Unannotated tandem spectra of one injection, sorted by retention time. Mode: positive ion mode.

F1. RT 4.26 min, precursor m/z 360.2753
Ion m/z,rel_int
105.0304,778
124.0801,739
133.0668,895
145.0515,817
163.0740,5679
164.0802,934
215.1763,1284
249.1015,739
250.0940,778
265.1022,895
283.1908,701
287.1204,1089
301.1990,1012
333.9539,856
340.2066,739
348.7043,973
358.3359,1012
360.2737,10000

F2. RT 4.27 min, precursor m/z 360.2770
Ion m/z,rel_int
85.0278,584
105.0330,864
109.0639,491
138.0597,491
138.1274,561
145.0498,2009
149.0996,444
163.0740,4485
164.0729,888
183.2081,514
188.1276,467
193.1427,724
283.1885,958
284.1868,467
305.1798,444
307.1961,374
315.0775,514
343.6696,467
358.3301,584
360.2727,10000

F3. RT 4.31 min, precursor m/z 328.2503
Ion m/z,rel_int
96.0868,709
109.0995,1754
117.0944,1045
123.1207,933
137.0570,709
139.1434,1008
150.0674,1045
167.1427,1716
179.1379,933
182.1154,746
185.1541,671
203.1651,597
213.0902,821
219.1961,784
226.2068,821
228.1486,709
229.9992,858
237.2252,821
249.2625,1045
267.1882,709
267.2643,2686
268.2685,634
269.1718,7798
270.1772,1455
271.0433,709
271.1732,746
275.1946,485
285.2786,6719
286.2798,2649
303.2910,1903
304.2912,634
309.0962,858
323.2216,858
328.2471,10000

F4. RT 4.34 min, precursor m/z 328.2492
Ion m/z,rel_int
97.9648,710
103.0712,1124
109.1034,651
111.1175,651
123.1129,651
135.0765,592
139.1434,592
165.9903,592
167.1408,1716
168.1473,710
173.1588,592
185.1540,1183
201.1837,740
211.0461,651
211.1270,681
217.1141,681
229.2159,740
237.1026,681
239.1367,681
267.2011,710
267.2665,1154
269.1740,5562
270.1752,1036
275.0875,621
275.2020,1154
277.2119,887
278.1262,858
285.2755,9883
286.2841,1775
291.1703,740
292.9643,769
295.1904,651
303.2922,2338
309.1964,1065
312.2184,681
328.2466,10000

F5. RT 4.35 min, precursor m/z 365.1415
Ion m/z,rel_int
123.1163,640
128.9864,581
144.0976,785
151.0529,668
177.1239,988
178.9649,552
201.0780,610
240.1585,581
243.0963,843
301.1331,552
363.1607,552
363.2086,843
365.1364,10000

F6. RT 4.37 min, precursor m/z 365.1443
Ion m/z,rel_int
145.0490,4886
149.0219,4220
161.1012,5774
202.0999,4220
232.0844,4666
243.0961,3553
250.1506,6442
315.2082,4220
345.2527,4220
347.1801,5110
349.2317,4442
363.1727,3775
363.2019,10000
363.2454,7551

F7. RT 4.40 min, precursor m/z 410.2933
Ion m/z,rel_int
125.0586,577
188.9685,649
189.0997,577
192.1356,577
211.0664,481
213.1656,457
238.1355,481
249.1880,961
306.2992,529
344.2079,457
351.2092,385
353.2333,457
357.2503,553
359.2259,457
373.1965,457
373.2306,577
375.2151,361
388.2117,457
391.2064,457
396.2560,481
407.2383,529
410.2880,10000

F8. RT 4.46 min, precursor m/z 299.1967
Ion m/z,rel_int
107.0743,665
108.0758,475
110.0587,499
119.0929,522
120.0822,546
121.1062,499
123.1151,713
125.1320,499
133.0600,451
137.1246,546
149.1312,451
156.0988,451
161.1366,641
175.1108,475
181.0456,475
183.1721,594
189.1572,522
200.1966,499
211.0809,451
221.2231,499
226.2122,451
234.2250,903
236.2354,2852
237.2192,475
239.2382,950
248.2409,807
257.2477,6079
258.2492,1164
261.1875,475
261.2421,475
265.1481,451
266.2457,10000
275.2556,1948
280.1926,499
284.2589,1235
297.2954,451

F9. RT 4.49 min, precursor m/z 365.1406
Ion m/z,rel_int
116.0513,6549
119.0821,6895
139.0745,6895
183.0980,7932
197.1115,7241
227.1799,6549
243.0978,6895
280.2659,6549
285.2807,6549
319.1884,6549
329.2151,6549
363.1732,5173
363.2084,10000
363.2521,7241

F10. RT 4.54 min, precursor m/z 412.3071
Ion m/z,rel_int
112.0911,478
135.1171,339
145.1026,279
154.9681,418
155.0720,438
187.1445,418
187.9804,458
194.0944,418
199.1430,378
215.1091,378
233.1943,478
242.8837,418
251.2001,1693
273.1487,378
275.2129,438
289.1925,398
313.2205,438
315.1693,458
317.3260,398
334.8663,418
353.2313,319
377.7303,458
379.2463,299
395.2253,418
412.3037,10000

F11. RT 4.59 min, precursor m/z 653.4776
Ion m/z,rel_int
118.0948,407
126.0517,526
127.0541,407
240.2302,1509
241.2340,763
307.2711,1187
308.2730,492
343.2970,475
365.2761,10000
366.2802,1967
367.2823,678
368.3048,458
384.8931,441
651.6090,508

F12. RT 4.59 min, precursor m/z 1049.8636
Ion m/z,rel_int
112.0827,539
125.0608,588
126.0530,1299
131.0881,539
240.2310,3381
241.2337,980
262.2110,3970
307.2701,3604
308.2773,515
337.2463,588
343.2910,735
344.2984,441
362.2562,539
362.7616,515
365.2741,7354
365.3450,564
366.2755,1814
381.2389,784
382.2429,539
462.0485,466
484.3034,490
621.4730,490
652.4095,490
704.5551,441
705.0929,564
707.5671,10000
708.5662,2991
709.5646,1030
723.5190,417
735.2740,490
770.3528,564
875.6940,1054
876.7011,760
892.0647,466
1046.8252,490
1048.3250,466

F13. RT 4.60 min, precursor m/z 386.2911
Ion m/z,rel_int
107.0881,940
111.0454,752
151.1043,865
193.1401,714
201.1232,752
208.1019,865
246.0483,827
257.2503,827
286.1880,789
291.1841,752
295.1909,827
318.2086,940
323.0824,827
326.1953,714
345.1553,789
355.7602,865
384.1639,489
384.2902,789
384.3371,977
386.2902,10000

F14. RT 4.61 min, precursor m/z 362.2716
Ion m/z,rel_int
105.0346,2588
110.0983,2354
121.0646,2588
126.0522,4236
157.1164,2471
163.0753,10000
164.0927,2471
166.9935,2235
171.0957,2825
186.9923,2825
200.1291,2471
203.0904,2235
217.1054,2471
229.0986,2825
232.0740,1882
240.2344,6821
269.0406,2588
287.2249,2354
289.1926,3059
291.2791,3293
292.2231,2235
307.2709,1765
313.2030,2354
341.2393,2471
343.1529,1530
349.2562,2825
355.2617,2354
359.2412,2471
359.2864,2825
360.2346,1882
360.2631,3765
362.2716,6353

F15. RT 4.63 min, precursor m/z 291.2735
Ion m/z,rel_int
88.9795,1008
91.0544,840
106.0864,798
107.0819,1428
111.0287,966
115.9784,883
123.0458,924
127.0744,1050
131.9729,840
170.1037,924
236.2373,883
237.2176,588
238.2216,798
242.2480,924
251.0824,840
254.2452,3865
255.2502,546
272.2595,2311
273.2533,883
275.1997,714
288.2904,1891
289.2902,10000

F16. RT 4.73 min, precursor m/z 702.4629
Ion m/z,rel_int
95.0858,557
100.0738,495
124.0800,536
199.1234,1072
209.1500,474
229.1407,433
250.2578,495
262.2533,412
264.2294,412
264.2552,474
278.2451,990
280.2621,1918
282.2630,453
291.1874,495
298.2725,2185
299.2729,495
303.1896,412
316.2818,10000
317.2857,3176
319.2947,433
334.9610,412
342.2411,433
365.1261,577
379.4170,577
458.2401,474
702.4538,557

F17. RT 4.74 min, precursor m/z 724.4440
Ion m/z,rel_int
95.0431,595
133.0829,453
177.1149,1274
181.0376,623
181.0804,623
195.1123,708
199.1192,708
231.1162,652
260.9401,595
267.1558,652
278.1098,652
293.1789,822
302.7916,623
316.2838,1133
317.3013,595
334.3003,680
337.0976,425
337.1551,652
338.2623,1020
348.9753,623
398.1858,538
408.1914,708
409.1613,10000
410.1615,3513
411.1668,1643
425.1447,652
505.7818,765
517.2840,623
525.2822,595
685.4681,567
703.0515,538
721.3968,482

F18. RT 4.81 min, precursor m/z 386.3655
Ion m/z,rel_int
93.0150,1055
159.9626,820
186.0121,898
195.1012,1055
257.2502,820
311.1817,820
320.9452,977
343.2865,820
361.2677,742
369.2658,742
383.1905,742
383.2995,742
386.3623,10000

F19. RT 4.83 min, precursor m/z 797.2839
Ion m/z,rel_int
106.0721,785
121.1018,785
133.0611,648
140.0760,717
145.1041,751
177.1081,751
179.0901,682
247.1442,853
255.0642,785
361.2356,614
365.1315,10000
366.1357,1058
367.1497,648
367.2057,717
368.1664,648
403.0926,751
422.2513,648
424.4890,648
425.0820,1058
440.1096,580
455.0793,717
455.1288,2389
456.1215,853
457.1397,512
458.1295,648
507.2674,648
596.3411,648
615.2784,717
623.3580,819
631.7402,682
654.0968,785
736.5040,682
759.3271,444
759.3918,751

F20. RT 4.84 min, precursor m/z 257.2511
Ion m/z,rel_int
101.0567,4602
103.0740,9203
107.0860,4602
109.0972,3801
111.1166,4401
113.1292,4002
126.0968,4401
130.9652,4002
139.1059,4401
159.1389,4002
163.0730,4200
166.1005,4401
192.1742,4200
219.1998,3401
220.2099,4002
235.1048,4200
236.0783,5000
237.1845,5800
237.2217,10000
239.1398,4002
244.0626,6001
255.1277,4002
255.2261,4200

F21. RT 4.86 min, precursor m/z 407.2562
Ion m/z,rel_int
111.0418,2273
121.0379,3546
161.1012,1818
164.9820,1637
173.1196,1910
205.1927,2001
223.1463,1728
224.9676,1910
225.0452,1818
228.0346,1818
249.1423,1910
296.2267,1818
317.1420,1910
342.2485,2001
351.2072,1818
354.0448,1728
359.2431,1546
365.2197,2001
387.2332,1818
388.2132,1637
389.0367,1364
389.2391,10000
390.2459,4275
391.0807,2001
392.2178,1728
405.2411,1910

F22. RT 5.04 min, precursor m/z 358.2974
Ion m/z,rel_int
100.8730,678
105.0322,3276
106.0373,537
163.0744,4915
164.0748,989
186.1695,706
196.0188,537
223.1018,678
224.1156,763
243.1194,565
270.0754,537
277.1326,649
280.1393,593
285.3142,565
291.2146,593
291.8732,537
298.2148,537
299.2200,1780
300.2370,621
312.1132,593
322.2698,593
340.1333,593
340.2802,537
341.1864,763
358.2931,10000

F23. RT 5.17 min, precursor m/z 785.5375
Ion m/z,rel_int
268.2626,9438
269.2660,1301
371.3257,10000
372.3291,2074

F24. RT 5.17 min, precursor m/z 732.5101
Ion m/z,rel_int
270.2795,626
282.2763,986
300.2922,452
301.2873,400
316.3187,3264
317.3216,750
318.2983,10000
319.3023,3911
320.2995,544
437.1877,534
732.4999,513

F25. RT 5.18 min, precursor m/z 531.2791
Ion m/z,rel_int
91.0544,891
92.0569,753
101.0608,753
104.0605,788
115.0544,925
119.0852,10000
120.0909,651
122.0686,753
133.0640,1096
135.0188,685
157.0954,719
177.0869,788
207.1022,651
208.1220,822
211.1676,685
217.1215,719
225.0393,822
227.1289,891
229.1198,685
235.1435,1027
237.1610,651
243.1022,1713
259.0968,685
261.1169,993
263.1263,3733
264.1318,1199
279.0822,719
307.1141,1233
321.1200,856
397.1958,1027
398.2001,1267
411.1814,822
477.3316,891
520.0100,891
528.3170,719
531.2715,3289

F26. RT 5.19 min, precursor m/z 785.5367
Ion m/z,rel_int
268.2622,10000
269.2646,1029
371.3252,8750
372.3278,1927

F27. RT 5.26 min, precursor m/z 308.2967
Ion m/z,rel_int
99.0541,459
119.0907,507
123.0765,459
178.0883,580
189.1325,483
207.1049,507
225.2247,411
263.0833,459
264.0871,459
278.2769,483
289.1789,580
290.2483,483
291.2857,483
292.2196,580
300.1679,628
306.1566,555
308.2937,10000

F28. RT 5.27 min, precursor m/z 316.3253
Ion m/z,rel_int
105.0359,4725
106.0388,2528
106.0986,2528
111.1145,2748
149.0581,10000
159.0987,2199
163.0730,3955
164.0798,3627
180.1451,2088
261.1166,2088
273.0633,2088
279.2255,1649
281.1717,2307
281.2125,5057
296.2266,2418
313.3154,2418
314.2769,2418
314.3246,3406

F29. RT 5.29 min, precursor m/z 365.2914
Ion m/z,rel_int
115.1097,7353
117.0019,6176
117.0987,5882
189.1708,5882
217.0643,7059
231.1857,10000
245.0855,7353
275.1950,7941
284.8508,8235
296.0487,6471
300.1886,6471
313.2099,6176
324.0800,5882
326.1987,5882

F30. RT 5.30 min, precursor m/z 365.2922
Ion m/z,rel_int
115.1193,6791
117.0923,5470
129.0000,3584
130.0499,4150
135.1204,5282
147.1156,4527
151.0945,4527
169.1146,3773
173.1498,6413
175.1319,4527
193.1178,3961
193.1456,4527
217.1200,3773
225.1555,4150
237.2222,4904
252.1608,3584
257.0813,3584
276.1636,4338
327.1511,4527
327.2338,3584
346.1917,3773
363.2111,10000

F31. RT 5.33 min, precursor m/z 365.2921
Ion m/z,rel_int
115.1089,7496
151.0995,6943
173.1459,6389
174.1598,5830
212.1742,6943
235.1598,5277
243.0990,5556
249.1518,5556
253.0520,7496
282.1295,6389
321.1556,5830
363.2171,10000
363.2635,4444

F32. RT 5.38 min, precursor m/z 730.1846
Ion m/z,rel_int
95.0490,928
105.0343,2786
106.0373,844
149.0589,4768
150.0626,801
160.9900,1055
178.9984,1393
197.0069,2025
199.1685,886
215.0255,1477
227.1240,844
233.1732,844
242.1904,970
275.0581,928
302.0830,970
309.0475,928
312.0396,1097
337.0961,1603
345.0705,886
371.0656,970
381.2085,928
413.2843,928
414.0394,1013
415.0878,1097
416.0614,10000
417.0728,1941
418.1761,1097
424.3623,1013
434.0746,7129
435.0781,3967
436.0754,1013
438.0688,1477
481.4933,928
506.2383,886
555.3465,844
730.1746,2279

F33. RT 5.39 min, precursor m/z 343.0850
Ion m/z,rel_int
102.0907,1481
105.0324,5560
149.0586,7863
149.9993,724
150.0601,2172
150.0991,757
153.9932,790
163.0738,6648
164.0749,921
165.9699,757
177.0033,1086
178.0009,954
196.9747,1283
204.9675,790
208.9747,1185
210.9741,823
212.9822,1679
220.9835,1086
238.9989,1349
239.0600,823
240.2311,954
241.0160,823
265.0077,1020
267.0126,2665
269.0113,2073
269.2168,757
283.0260,2304
284.0294,921
285.0344,1974
298.3098,1119
325.2015,1020
328.6885,856
341.0838,1613
341.2747,790
341.3027,1086
343.0809,10000

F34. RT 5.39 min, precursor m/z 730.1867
Ion m/z,rel_int
101.0587,745
105.0343,980
122.9840,784
142.0099,823
147.1156,823
149.0579,2903
150.0645,823
150.9748,863
151.0603,745
160.9906,2354
178.9994,2588
197.0098,2235
215.0270,1333
221.0220,863
230.0867,823
255.0230,823
293.0292,941
309.0474,745
337.1072,1960
338.1030,1530
345.0681,784
379.2092,745
401.2227,941
416.0642,7139
417.0676,2313
417.2291,902
434.0729,10000
435.0900,1137
447.7084,863
454.1806,863
457.1514,1059
473.7504,745
555.3744,784
558.3771,745
574.2502,823
727.3073,784

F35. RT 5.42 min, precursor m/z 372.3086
Ion m/z,rel_int
93.0668,414
109.0988,396
138.9559,360
144.1053,342
149.0593,1925
173.1327,450
181.0831,396
211.2037,360
231.2160,342
243.2092,360
266.9836,378
268.2616,917
269.2654,270
295.1576,378
313.2365,1313
314.2470,450
329.2329,378
331.2164,360
339.2574,414
370.2446,360
372.3074,10000

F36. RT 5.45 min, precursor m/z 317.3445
Ion m/z,rel_int
98.9730,739
105.0327,2183
107.0819,845
109.0992,669
119.0842,810
127.0721,669
133.1024,669
134.0916,704
135.1135,669
137.0919,880
139.1153,669
141.1770,916
141.9601,810
149.0592,10000
150.0615,2605
151.1136,1197
160.0330,1021
178.1627,845
180.1812,634
207.1393,880
223.1671,845
235.2359,669
245.2246,951
246.2210,986
263.2297,634
272.2951,810
279.2315,1303
281.2356,1374
298.3088,528
300.2920,669
314.8376,951
315.1829,704

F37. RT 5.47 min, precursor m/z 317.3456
Ion m/z,rel_int
97.0990,712
99.1194,986
105.0321,1863
113.0953,521
115.9762,603
125.1321,575
141.0872,548
141.1605,521
149.0599,10000
149.1365,521
150.0603,1096
162.1349,521
167.1424,521
169.1157,493
174.1203,630
175.1451,548
179.1487,466
179.1839,657
180.1451,521
181.1525,521
183.1758,575
189.1596,630
197.1528,548
203.1781,521
209.0078,603
209.1873,603
221.2279,575
245.2359,740
246.2291,521
254.2519,575
258.2827,521
263.2396,493
265.2289,548
281.2433,466
297.1958,548

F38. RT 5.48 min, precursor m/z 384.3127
Ion m/z,rel_int
119.0907,395
128.0646,454
130.0748,375
131.0790,473
135.0780,671
136.9197,809
145.0993,395
147.0798,513
154.9338,434
172.9390,651
191.1056,1913
219.1254,375
223.2066,828
230.1198,414
237.1488,1105
241.1450,395
243.8731,375
251.2019,375
261.1519,473
297.1478,473
305.1011,395
323.1147,513
325.2342,3945
326.2425,1006
327.2444,454
341.1291,1755
350.2317,414
351.2249,395
358.9546,414
359.1357,710
360.2518,355
365.2803,375
366.2575,375
371.1821,1499
372.2021,631
384.3092,10000

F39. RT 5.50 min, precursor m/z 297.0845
Ion m/z,rel_int
95.0862,819
97.0610,1399
99.0917,887
109.0681,785
110.1025,887
112.0469,785
113.1355,751
121.0995,785
123.1119,1467
135.1158,785
141.0897,819
143.1041,785
153.0879,853
155.1389,853
159.1163,819
163.1466,1467
179.1006,819
191.1310,717
196.9718,922
210.0538,990
221.2229,1058
223.0319,1092
239.2343,2866
253.1594,751
257.2448,10000
258.2501,1946
261.1874,785
263.1188,887
266.9975,1399
275.2573,1262
276.2617,1262
281.0490,6348
281.1084,751
281.2028,1058
282.0520,853
295.2268,853

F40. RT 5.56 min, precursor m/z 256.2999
Ion m/z,rel_int
103.0755,1329
111.0810,1329
112.0490,1266
117.0901,1962
120.0255,1329
121.1017,1266
129.0520,1519
135.1171,2659
144.0928,1393
147.1148,1393
153.1246,1329
159.1404,2089
163.0721,2341
173.1510,1519
183.1759,1709
191.1613,1898
192.1824,1519
200.2022,1202
201.1654,1329
223.0572,1393
237.1099,949
237.1843,1076
240.2661,1202
241.2123,2025
256.2996,10000

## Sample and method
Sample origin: Homo sapiens
Instrument: maXis
Preparation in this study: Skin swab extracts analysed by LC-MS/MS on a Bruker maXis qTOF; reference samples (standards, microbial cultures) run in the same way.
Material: skin swab
Title: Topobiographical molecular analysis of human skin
